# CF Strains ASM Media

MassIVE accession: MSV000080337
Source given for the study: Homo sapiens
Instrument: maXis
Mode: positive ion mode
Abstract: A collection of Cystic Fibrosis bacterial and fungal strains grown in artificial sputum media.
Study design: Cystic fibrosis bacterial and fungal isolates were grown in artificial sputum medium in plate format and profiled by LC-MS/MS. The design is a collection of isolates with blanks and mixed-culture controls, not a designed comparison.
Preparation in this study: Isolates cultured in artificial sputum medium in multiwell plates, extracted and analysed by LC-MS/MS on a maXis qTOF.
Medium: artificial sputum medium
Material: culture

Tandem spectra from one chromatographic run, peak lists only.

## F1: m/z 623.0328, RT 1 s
++++ (above 70% of base peak) at m/z 540.0064, 623.0305.
+++ (30-70%) at m/z 477.9893, 558.0175.
++ (10-30%) at m/z 331.9557, 393.9734, 411.9821, 415.9691, 455.9866, 475.9949.

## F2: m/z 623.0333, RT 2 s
++++ (above 70% of base peak) at m/z 540.0064, 623.0328.
+++ (30-70%) at m/z 475.9934, 477.9886, 558.0146.
++ (10-30%) at m/z 291.9377, 331.9597, 393.9729, 413.9806, 455.9921.

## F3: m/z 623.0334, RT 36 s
++++ (above 70% of base peak) at m/z 540.0075, 623.0307.
+++ (30-70%) at m/z 393.9708, 415.9728, 477.9941, 558.0213.
++ (10-30%) at m/z 289.9471, 413.9837, 455.9876, 475.9944.

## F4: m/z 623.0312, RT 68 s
++++ (above 70% of base peak) at m/z 540.0075, 623.0315.
++ (10-30%) at m/z 393.9723, 394.9691, 413.9759, 455.9867, 475.9942, 477.9871, 541.0081, 558.0159.

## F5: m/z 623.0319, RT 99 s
++++ (above 70% of base peak) at m/z 540.0078, 623.0292.
+++ (30-70%) at m/z 475.9936, 477.9953, 558.0200.
++ (10-30%) at m/z 289.9461, 393.9677, 413.9828, 455.9885, 541.0092.

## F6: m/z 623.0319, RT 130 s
++++ (above 70% of base peak) at m/z 540.0081, 623.0308.
+++ (30-70%) at m/z 477.9908, 558.0191.
++ (10-30%) at m/z 331.9594, 393.9716, 415.9792, 455.9868, 457.9868, 475.9953.

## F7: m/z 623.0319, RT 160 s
++++ (above 70% of base peak) at m/z 623.0352.
+++ (30-70%) at m/z 476.0002, 477.9892, 540.0069.
++ (10-30%) at m/z 373.9655, 393.9699, 413.9832, 415.9742, 455.9895, 558.0222.

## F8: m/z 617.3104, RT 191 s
++++ (above 70% of base peak) at m/z 227.1042.
+++ (30-70%) at m/z 148.8384, 183.1171, 199.1080, 227.0738, 232.0401, 297.1274, 342.1660, 380.1307, 558.0301.

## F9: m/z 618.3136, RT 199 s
++++ (above 70% of base peak) at m/z 342.1681.
+++ (30-70%) at m/z 227.1018.
++ (10-30%) at m/z 86.0960, 159.0930, 245.1128, 249.1595, 263.1386, 343.1728, 422.2247, 474.2454.

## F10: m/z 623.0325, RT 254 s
++++ (above 70% of base peak) at m/z 540.0090, 623.0323.
+++ (30-70%) at m/z 477.9916.
++ (10-30%) at m/z 247.9307, 331.9543, 393.9717, 413.9775, 455.9890, 475.9927, 558.0176.

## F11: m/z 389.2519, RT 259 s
++++ (above 70% of base peak) at m/z 389.2521.
++ (10-30%) at m/z 132.0834, 149.0281, 199.1088, 226.9896, 269.0710, 312.8411, 332.1514, 362.1253, 387.2413.

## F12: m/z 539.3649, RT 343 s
++++ (above 70% of base peak) at m/z 270.1856.
++ (10-30%) at m/z 45.0357, 131.0028, 139.0073, 207.1007, 308.0396, 409.1552, 409.2304, 411.2314, 521.1412.

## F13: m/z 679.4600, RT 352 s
++++ (above 70% of base peak) at m/z 679.4612.
++ (10-30%) at m/z 229.0522, 237.1400, 260.1664, 276.1607, 321.1944, 349.1078, 410.1041, 479.0279, 625.5333.

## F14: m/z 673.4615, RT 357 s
++++ (above 70% of base peak) at m/z 359.2178.
+++ (30-70%) at m/z 341.2091.
++ (10-30%) at m/z 117.0926, 317.2108, 335.9909, 337.2335, 342.2115, 357.2047, 360.2204, 361.2297.

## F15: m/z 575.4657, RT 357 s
++++ (above 70% of base peak) at m/z 260.1671.
++ (10-30%) at m/z 50.0197, 115.0396, 123.1156, 212.2390, 217.1908, 261.1726, 279.2323, 280.2342, 297.2359.

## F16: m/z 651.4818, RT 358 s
++++ (above 70% of base peak) at m/z 337.2354.
+++ (30-70%) at m/z 338.2388.
++ (10-30%) at m/z 335.2208.

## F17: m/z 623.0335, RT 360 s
++++ (above 70% of base peak) at m/z 540.0068, 623.0332.
+++ (30-70%) at m/z 477.9899.
++ (10-30%) at m/z 331.9501, 393.9717, 413.9814, 415.9688, 457.9871, 475.9969, 558.0190.

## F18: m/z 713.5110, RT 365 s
++++ (above 70% of base peak) at m/z 299.3083.
++ (10-30%) at m/z 282.2809, 300.3105.
+ (below 10%) at m/z 280.2636, 283.2836, 297.2898, 437.1978.

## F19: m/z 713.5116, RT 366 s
++++ (above 70% of base peak) at m/z 299.3079.
++ (10-30%) at m/z 282.2801, 300.3099.
+ (below 10%) at m/z 280.2625, 283.2808, 297.2896.

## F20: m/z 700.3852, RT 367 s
++++ (above 70% of base peak) at m/z 286.1821.
++ (10-30%) at m/z 287.1846, 437.1935.
+ (below 10%) at m/z 167.0248, 284.2022, 285.1414, 438.2000.

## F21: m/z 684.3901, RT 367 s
++++ (above 70% of base peak) at m/z 270.1870.
++ (10-30%) at m/z 268.1722, 271.1905.
+ (below 10%) at m/z 269.1752, 437.1943.

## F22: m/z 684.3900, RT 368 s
++++ (above 70% of base peak) at m/z 270.1856.
+++ (30-70%) at m/z 268.1706, 271.1879.
++ (10-30%) at m/z 269.1797, 437.1931.
+ (below 10%) at m/z 168.0126, 272.1812, 288.1638, 437.2557, 438.2021.

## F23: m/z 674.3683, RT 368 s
++++ (above 70% of base peak) at m/z 260.1652.
++ (10-30%) at m/z 261.1691, 437.1947, 438.1960.
+ (below 10%) at m/z 227.7662, 258.1526, 259.1522, 276.1671, 338.1527, 437.2502.

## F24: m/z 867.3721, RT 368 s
++++ (above 70% of base peak) at m/z 453.1684.
++ (10-30%) at m/z 437.1940, 438.1980, 454.1711, 455.1782.
+ (below 10%) at m/z 86.0850, 418.0440, 456.1630, 675.6275, 720.0679.

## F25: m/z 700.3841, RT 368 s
++++ (above 70% of base peak) at m/z 286.1818.
++ (10-30%) at m/z 139.0379, 287.1865, 299.3057, 321.2939, 437.1960.
+ (below 10%) at m/z 130.0513, 195.1025, 281.0711, 286.2571.

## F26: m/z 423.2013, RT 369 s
++++ (above 70% of base peak) at m/z 423.1988.
++ (10-30%) at m/z 289.0164.
+ (below 10%) at m/z 126.9439, 157.0734, 202.1650, 291.9588, 303.9643, 309.0278, 330.2019, 421.6893.

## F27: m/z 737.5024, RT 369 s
++++ (above 70% of base peak) at m/z 437.1963, 737.5009.
+++ (30-70%) at m/z 438.2052.
++ (10-30%) at m/z 184.0705, 233.1648, 323.3057, 324.1506, 339.1329, 574.0715, 644.0163.

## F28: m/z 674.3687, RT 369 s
++++ (above 70% of base peak) at m/z 260.1648.
+++ (30-70%) at m/z 261.1693.
++ (10-30%) at m/z 258.1521, 261.0422, 437.1956.
+ (below 10%) at m/z 137.0922, 138.0574, 175.1348, 229.0670, 525.2472.

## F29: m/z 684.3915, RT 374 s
++++ (above 70% of base peak) at m/z 270.1867, 272.2002.
++ (10-30%) at m/z 153.0952, 260.1723, 266.1508, 271.1883, 273.2072, 273.2510, 622.0370, 667.0614.

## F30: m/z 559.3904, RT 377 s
++++ (above 70% of base peak) at m/z 272.2020.
+++ (30-70%) at m/z 270.1852, 273.2060, 288.1995.
++ (10-30%) at m/z 289.2016.
+ (below 10%) at m/z 244.1674, 247.0865, 274.2110, 291.1546, 292.1681.

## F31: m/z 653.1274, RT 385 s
++++ (above 70% of base peak) at m/z 337.2350.
++ (10-30%) at m/z 260.1730, 292.9433, 294.9382, 308.2924, 325.3247, 341.3181, 352.9806, 512.9824, 552.0889.

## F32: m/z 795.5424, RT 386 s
++++ (above 70% of base peak) at m/z 795.5403.
++ (10-30%) at m/z 117.0907, 118.0913, 213.1667, 340.1731, 357.2057, 462.2822, 481.2004.
+ (below 10%) at m/z 481.2920, 679.3054.

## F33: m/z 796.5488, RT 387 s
++++ (above 70% of base peak) at m/z 796.5484.
+++ (30-70%) at m/z 91.0040, 91.0533, 321.0017, 325.3148, 363.0947, 708.1476.
++ (10-30%) at m/z 123.1165, 204.0943, 584.9964.

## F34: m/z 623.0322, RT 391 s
++++ (above 70% of base peak) at m/z 540.0084, 623.0337.
+++ (30-70%) at m/z 477.9821, 558.0200.
++ (10-30%) at m/z 322.2697, 331.9574, 333.9694, 415.9736, 475.9945, 541.0076.

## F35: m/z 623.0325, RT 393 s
++++ (above 70% of base peak) at m/z 540.0114, 623.0302.
+++ (30-70%) at m/z 289.9475, 322.2740, 393.9750, 415.9721, 477.9960.
++ (10-30%) at m/z 290.9240, 326.1796, 475.9950.

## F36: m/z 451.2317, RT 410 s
++++ (above 70% of base peak) at m/z 451.2298.
++ (10-30%) at m/z 216.1053, 377.1908.
+ (below 10%) at m/z 82.9799, 110.0733, 121.0453, 191.0202, 202.1141, 212.0047, 330.1694.

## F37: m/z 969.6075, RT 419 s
++++ (above 70% of base peak) at m/z 673.3774, 674.3808.
++ (10-30%) at m/z 673.2533, 675.3786.
+ (below 10%) at m/z 147.0734, 247.0710, 381.2557, 448.2445, 470.3099, 674.4608.

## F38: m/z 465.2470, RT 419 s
++++ (above 70% of base peak) at m/z 465.2469.
++ (10-30%) at m/z 153.1249.
+ (below 10%) at m/z 89.0613, 117.0977, 295.0273, 323.3066, 327.2956, 335.1926, 356.1137, 432.2868.

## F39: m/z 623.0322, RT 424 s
++++ (above 70% of base peak) at m/z 540.0079, 623.0331.
+++ (30-70%) at m/z 477.9910.
++ (10-30%) at m/z 341.3026, 373.9631, 393.9729, 413.9808, 455.9922, 475.9934, 558.0172.

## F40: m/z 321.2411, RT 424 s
++++ (above 70% of base peak) at m/z 210.0933.
+++ (30-70%) at m/z 183.0695, 211.0968.
++ (10-30%) at m/z 159.0687, 160.0393, 172.0783, 184.0776, 196.0752, 199.0995, 212.0981.

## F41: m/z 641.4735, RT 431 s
++++ (above 70% of base peak) at m/z 343.2219.
++ (10-30%) at m/z 213.1379, 227.1606, 250.0795, 261.1001, 298.2111, 321.2380, 341.2093, 344.2332, 639.3500.

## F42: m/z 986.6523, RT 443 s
++++ (above 70% of base peak) at m/z 482.3259.
+++ (30-70%) at m/z 341.3072.
++ (10-30%) at m/z 464.3147, 483.3302.
+ (below 10%) at m/z 311.3141, 342.3101, 421.2682, 422.2740, 480.3386, 527.3215.

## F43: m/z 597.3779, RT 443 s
++++ (above 70% of base peak) at m/z 319.2256.
+++ (30-70%) at m/z 320.2291.
++ (10-30%) at m/z 301.1455, 595.3829.
+ (below 10%) at m/z 286.1852, 300.2885, 302.1490, 302.2132, 321.2242, 395.1919.

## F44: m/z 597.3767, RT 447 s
++++ (above 70% of base peak) at m/z 319.2268.
++ (10-30%) at m/z 156.9564, 286.1821, 301.1429, 319.2840, 320.2336, 595.3768.
+ (below 10%) at m/z 172.1475, 300.2331, 329.1806.

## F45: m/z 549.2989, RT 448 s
++++ (above 70% of base peak) at m/z 379.1722.
+++ (30-70%) at m/z 233.1173.
++ (10-30%) at m/z 106.0215, 167.9765, 215.1042, 215.1479, 263.0954, 379.0811, 489.3897, 549.3046.

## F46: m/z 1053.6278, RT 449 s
++++ (above 70% of base peak) at m/z 549.2979.
+++ (30-70%) at m/z 550.3032.
++ (10-30%) at m/z 379.1774, 551.3051.
+ (below 10%) at m/z 171.0902, 234.1007, 277.2186, 406.9538, 549.3953, 639.2042.

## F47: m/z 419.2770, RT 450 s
++++ (above 70% of base peak) at m/z 419.2764.
+++ (30-70%) at m/z 289.0102.
++ (10-30%) at m/z 144.9715, 266.9690, 273.9871, 307.0232, 321.0042, 322.0049, 333.9925, 334.0202.

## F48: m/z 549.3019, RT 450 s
++++ (above 70% of base peak) at m/z 379.1721.
++ (10-30%) at m/z 105.9970, 194.1956, 233.1135, 380.1765, 381.1831, 549.2962.
+ (below 10%) at m/z 215.1742, 236.2468, 251.1590.

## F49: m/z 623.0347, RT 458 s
++++ (above 70% of base peak) at m/z 319.2274, 623.0303.
+++ (30-70%) at m/z 320.2263, 477.9873, 540.0098, 558.0207.
++ (10-30%) at m/z 292.9278, 323.2549, 353.9614, 455.9911.

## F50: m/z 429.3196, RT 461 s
++++ (above 70% of base peak) at m/z 429.3191.
++ (10-30%) at m/z 111.1165, 126.0943, 130.0558, 151.1560, 157.0186, 199.1493, 216.1229, 217.0005, 410.3029.

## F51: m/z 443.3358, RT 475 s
++++ (above 70% of base peak) at m/z 443.3357.
++ (10-30%) at m/z 118.0872, 182.9522, 200.9516, 254.2487, 283.2577, 284.3099, 341.3211.
+ (below 10%) at m/z 145.1080, 241.2071.

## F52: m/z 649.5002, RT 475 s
++++ (above 70% of base peak) at m/z 321.2418.
++ (10-30%) at m/z 184.0710, 264.2446, 264.2769, 322.2420, 351.2504, 352.2580, 379.2671.
+ (below 10%) at m/z 126.1056, 137.0574.

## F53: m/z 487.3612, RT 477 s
++++ (above 70% of base peak) at m/z 487.3613.
++ (10-30%) at m/z 136.9549, 190.1311, 226.1571, 242.1463, 337.1919, 338.2696, 461.3812.
+ (below 10%) at m/z 125.0629, 192.0243.

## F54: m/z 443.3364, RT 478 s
++++ (above 70% of base peak) at m/z 443.3369.
++ (10-30%) at m/z 147.1118, 189.0336, 223.1428, 283.2714.
+ (below 10%) at m/z 132.0721, 324.3260, 335.1590, 401.2993, 408.3825.

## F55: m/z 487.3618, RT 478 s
++++ (above 70% of base peak) at m/z 487.3627.
++ (10-30%) at m/z 134.0647, 136.0816, 155.0693, 190.0982, 214.1809, 230.1453, 262.2576, 288.1923, 445.4161.

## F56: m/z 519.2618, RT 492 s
++++ (above 70% of base peak) at m/z 519.2609.
+ (below 10%) at m/z 109.1036, 141.0138, 238.2615, 251.0520, 257.0368, 265.1047, 307.1107, 319.3372, 363.1712.

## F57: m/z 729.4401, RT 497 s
++++ (above 70% of base peak) at m/z 729.4423.
+++ (30-70%) at m/z 184.0744, 315.1045.
++ (10-30%) at m/z 181.1606, 363.1731, 437.3240, 438.3248, 531.2771, 583.3832.
+ (below 10%) at m/z 239.1653.

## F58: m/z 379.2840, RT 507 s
++++ (above 70% of base peak) at m/z 172.0768.
+++ (30-70%) at m/z 159.0680, 173.0835, 282.1857.
++ (10-30%) at m/z 160.0739, 162.0602, 187.1050, 214.1228, 242.1550, 379.2866.

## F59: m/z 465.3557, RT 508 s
++++ (above 70% of base peak) at m/z 465.3564.
+++ (30-70%) at m/z 311.2953, 368.3522.
++ (10-30%) at m/z 225.1219, 321.2226, 322.3458, 328.3196, 329.2166, 369.3486, 447.3565.

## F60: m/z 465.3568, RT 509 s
++++ (above 70% of base peak) at m/z 465.3557.
+++ (30-70%) at m/z 368.3569.
++ (10-30%) at m/z 149.1369, 171.1371, 171.1683, 300.2814, 311.2948, 352.1823, 353.2331, 463.3615.

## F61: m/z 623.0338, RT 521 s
++++ (above 70% of base peak) at m/z 540.0060, 623.0355.
+++ (30-70%) at m/z 264.2719, 331.9536, 393.9681, 475.9911, 477.9891, 558.0143.
++ (10-30%) at m/z 413.9722, 620.3769.

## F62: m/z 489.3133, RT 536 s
++++ (above 70% of base peak) at m/z 489.3139.
+ (below 10%) at m/z 107.0825, 113.9740, 136.1026, 188.1547, 209.1894, 211.1028, 216.9391, 363.1784, 487.2684.

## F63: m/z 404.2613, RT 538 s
++++ (above 70% of base peak) at m/z 120.0816, 182.0843, 283.2648, 404.2625.
+++ (30-70%) at m/z 89.0595, 95.0339, 101.0582, 122.0734, 164.1115, 263.1988.

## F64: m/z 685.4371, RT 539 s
++++ (above 70% of base peak) at m/z 685.4378.
++ (10-30%) at m/z 184.0731.
+ (below 10%) at m/z 141.1296, 239.1584, 258.1504, 404.2679, 497.2711, 552.3304, 553.3300, 682.4946.

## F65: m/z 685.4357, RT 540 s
++++ (above 70% of base peak) at m/z 685.4379.
+ (below 10%) at m/z 110.0004, 184.0752, 209.0915, 339.2892, 341.3368, 380.1656, 496.2696, 542.5815, 609.3854.

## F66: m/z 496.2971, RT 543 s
++++ (above 70% of base peak) at m/z 496.2967.
+ (below 10%) at m/z 97.0658, 129.0762, 184.0546, 222.0991, 310.3120, 331.2326, 393.8641, 398.6600, 494.3499.

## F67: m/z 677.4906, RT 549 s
++++ (above 70% of base peak) at m/z 663.4551.
+++ (30-70%) at m/z 108.0865, 175.1351, 233.1747, 395.2704, 607.3937, 608.3857, 664.4503, 675.4554, 675.5149.

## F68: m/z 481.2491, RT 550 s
++++ (above 70% of base peak) at m/z 481.2471.
++ (10-30%) at m/z 159.1180, 293.0503, 391.3391, 425.1861, 426.1848, 479.3278.
+ (below 10%) at m/z 146.0961, 163.1451, 365.1849.

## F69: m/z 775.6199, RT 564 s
++++ (above 70% of base peak) at m/z 184.0748.
++ (10-30%) at m/z 185.0776, 632.5643, 773.5859.
+ (below 10%) at m/z 98.9807, 131.0347, 184.1192, 335.2967, 637.5569, 643.5539.

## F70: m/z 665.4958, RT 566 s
++++ (above 70% of base peak) at m/z 264.2693, 665.4948.
+++ (30-70%) at m/z 495.2640.
++ (10-30%) at m/z 286.1821, 353.2287, 439.2153, 551.3292, 607.3921, 663.4152, 663.4481.

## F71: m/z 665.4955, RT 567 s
++++ (above 70% of base peak) at m/z 665.4938.
+++ (30-70%) at m/z 252.2675, 264.2681, 265.2677, 353.2230, 495.2639, 551.3268.
++ (10-30%) at m/z 286.1865, 552.3352, 607.3958.

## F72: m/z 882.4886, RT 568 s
++++ (above 70% of base peak) at m/z 305.9801.
++ (10-30%) at m/z 184.0724, 219.1375, 306.2204, 306.9875, 417.3452, 528.2946, 605.5743, 880.4606, 882.4861.

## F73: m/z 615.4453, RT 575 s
++++ (above 70% of base peak) at m/z 615.4470.
++ (10-30%) at m/z 310.3150, 311.2612.
+ (below 10%) at m/z 151.1169, 185.1346, 253.1000, 357.2736, 459.3169, 543.2620, 613.4388.

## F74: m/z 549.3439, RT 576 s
++++ (above 70% of base peak) at m/z 264.2702.
+++ (30-70%) at m/z 311.2964.
++ (10-30%) at m/z 108.0885, 175.1388, 183.0645, 237.1550, 239.1366, 293.1711, 546.3780, 546.4363.

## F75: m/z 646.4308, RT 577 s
++++ (above 70% of base peak) at m/z 646.4328.
++ (10-30%) at m/z 223.0944, 234.1498, 260.1651, 261.1677, 264.2721, 280.1532, 474.2850, 586.4077, 644.4108.

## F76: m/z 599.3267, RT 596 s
++++ (above 70% of base peak) at m/z 599.3270.
+++ (30-70%) at m/z 260.1667.
++ (10-30%) at m/z 355.2612, 417.2570.
+ (below 10%) at m/z 114.0928, 162.0475, 249.2723, 261.1716, 272.1681, 555.3848.

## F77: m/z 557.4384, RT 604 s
++++ (above 70% of base peak) at m/z 557.4362.
++ (10-30%) at m/z 237.1183.
+ (below 10%) at m/z 113.0568, 141.0680, 195.1357, 201.1346, 239.0752, 361.2260, 554.5557, 555.4346.

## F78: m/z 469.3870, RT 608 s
++++ (above 70% of base peak) at m/z 469.3888.
++ (10-30%) at m/z 440.2989.
+ (below 10%) at m/z 82.0752, 93.0732, 144.0872, 151.0852, 270.2464, 384.3207, 448.8672, 467.3766.

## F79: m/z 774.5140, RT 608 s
++++ (above 70% of base peak) at m/z 774.5106.
+++ (30-70%) at m/z 184.0741.
++ (10-30%) at m/z 117.0875, 334.1633, 335.1705, 631.5547, 632.5675, 714.4891, 772.4961.
+ (below 10%) at m/z 509.6701.

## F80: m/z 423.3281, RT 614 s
++++ (above 70% of base peak) at m/z 423.3262.
++ (10-30%) at m/z 407.2998.
+ (below 10%) at m/z 86.0980, 110.0984, 119.0873, 123.1210, 138.0900, 187.8549, 243.0908, 322.0107.

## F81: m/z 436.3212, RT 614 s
++++ (above 70% of base peak) at m/z 436.3221.
++ (10-30%) at m/z 381.2643, 434.3435.
+ (below 10%) at m/z 179.0434, 181.0007, 195.0010, 225.0982, 351.1721, 380.2582, 386.1775.

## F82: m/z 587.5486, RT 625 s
++++ (above 70% of base peak) at m/z 587.5477.
++ (10-30%) at m/z 253.1698.
+ (below 10%) at m/z 101.0941, 111.1228, 223.0955, 318.3115, 380.9800, 433.3084, 488.4009, 527.5507.

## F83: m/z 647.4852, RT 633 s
++++ (above 70% of base peak) at m/z 647.4852.
+++ (30-70%) at m/z 264.2691.
++ (10-30%) at m/z 262.2518, 265.2760, 335.2203, 336.2328, 391.2467, 645.4392, 645.4789, 645.5210.

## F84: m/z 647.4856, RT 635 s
++++ (above 70% of base peak) at m/z 647.4854.
++ (10-30%) at m/z 139.0310, 262.2519, 264.2695, 335.2235, 339.1846, 645.3583.
+ (below 10%) at m/z 116.0611, 327.3944, 391.2445.

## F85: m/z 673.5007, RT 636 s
++++ (above 70% of base peak) at m/z 673.5018.
++ (10-30%) at m/z 119.0864, 121.9767, 125.1008, 241.1947, 269.2149, 288.1572, 340.2910, 409.2872, 671.5607.

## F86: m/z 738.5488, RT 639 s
++++ (above 70% of base peak) at m/z 738.5498.
+++ (30-70%) at m/z 184.0751.
+ (below 10%) at m/z 120.9682, 164.0060, 311.2615, 575.5081, 599.5134, 695.4637, 735.4457, 736.4684.

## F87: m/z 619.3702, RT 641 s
++++ (above 70% of base peak) at m/z 264.2669, 619.3628.
+++ (30-70%) at m/z 413.9805, 476.0033, 477.9934, 540.0091, 573.3868.
++ (10-30%) at m/z 123.0527, 309.9760, 415.9776.

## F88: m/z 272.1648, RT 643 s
++++ (above 70% of base peak) at m/z 186.0549.
+++ (30-70%) at m/z 146.0595, 147.0730, 159.0707, 175.0644, 184.0766, 188.0716.
++ (10-30%) at m/z 172.0763, 176.0688, 189.0763.

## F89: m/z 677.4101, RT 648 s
++++ (above 70% of base peak) at m/z 677.4089.
++ (10-30%) at m/z 203.1243, 294.3210, 339.1478, 577.5539, 602.2526, 642.6062, 675.4406, 675.5145, 675.6700.

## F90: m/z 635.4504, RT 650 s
++++ (above 70% of base peak) at m/z 264.2701, 635.4575.
+++ (30-70%) at m/z 265.2701, 282.2780, 523.3294.
++ (10-30%) at m/z 252.2690, 369.3947, 600.6295, 633.4244, 633.5115.

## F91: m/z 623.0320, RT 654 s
++++ (above 70% of base peak) at m/z 623.0348.
+++ (30-70%) at m/z 313.1847, 540.0049.
++ (10-30%) at m/z 269.9979, 282.2800, 393.9716, 478.0016, 554.3807, 558.0186, 621.4150.

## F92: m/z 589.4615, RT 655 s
++++ (above 70% of base peak) at m/z 587.5529.
++ (10-30%) at m/z 205.1067, 310.3145, 310.3574, 493.1526, 507.8410, 558.1384, 564.3735, 568.8829, 587.4500.

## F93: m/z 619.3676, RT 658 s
++++ (above 70% of base peak) at m/z 619.3657.
+++ (30-70%) at m/z 331.9575.
++ (10-30%) at m/z 264.2678, 373.9744, 393.9692, 475.9900, 477.9813, 478.9713, 558.0132, 617.5117.

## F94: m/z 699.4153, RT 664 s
++++ (above 70% of base peak) at m/z 699.4143.
++ (10-30%) at m/z 184.0751.
+ (below 10%) at m/z 109.9212, 258.1727, 261.1677, 271.1460, 394.2349, 471.4271, 589.3090, 645.3552.

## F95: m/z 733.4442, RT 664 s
++++ (above 70% of base peak) at m/z 184.0748.
+++ (30-70%) at m/z 185.0781, 733.4383.
++ (10-30%) at m/z 164.0083, 239.0888, 592.5261, 615.5026, 731.5515.
+ (below 10%) at m/z 86.0980, 166.0627.

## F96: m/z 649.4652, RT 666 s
++++ (above 70% of base peak) at m/z 649.4702.
+++ (30-70%) at m/z 167.0763, 213.0777, 264.2714, 647.4369.
++ (10-30%) at m/z 87.0451, 314.3099, 529.5714, 537.3459, 646.6291.

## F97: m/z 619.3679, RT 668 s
++++ (above 70% of base peak) at m/z 619.3668.
+++ (30-70%) at m/z 540.0142, 558.0132.
++ (10-30%) at m/z 264.2772, 265.2717, 287.9582, 339.3017, 477.9910, 616.5851, 617.5215.

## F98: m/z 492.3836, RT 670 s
++++ (above 70% of base peak) at m/z 492.3861.
+++ (30-70%) at m/z 336.8008.
++ (10-30%) at m/z 125.0808, 224.0646, 263.1246, 269.2574, 302.8160, 344.9493, 364.7979, 408.3308.

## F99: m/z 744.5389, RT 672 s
++++ (above 70% of base peak) at m/z 744.5401.
++ (10-30%) at m/z 251.0910, 308.1494, 309.1550, 573.4040, 605.5457, 684.5072, 742.5234.
+ (below 10%) at m/z 605.6088, 666.5339.

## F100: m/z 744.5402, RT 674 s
++++ (above 70% of base peak) at m/z 744.5369.
++ (10-30%) at m/z 269.0990, 308.1507, 605.5449, 684.5195, 742.5154.
+ (below 10%) at m/z 251.0917, 602.5129, 615.4890, 741.5148.
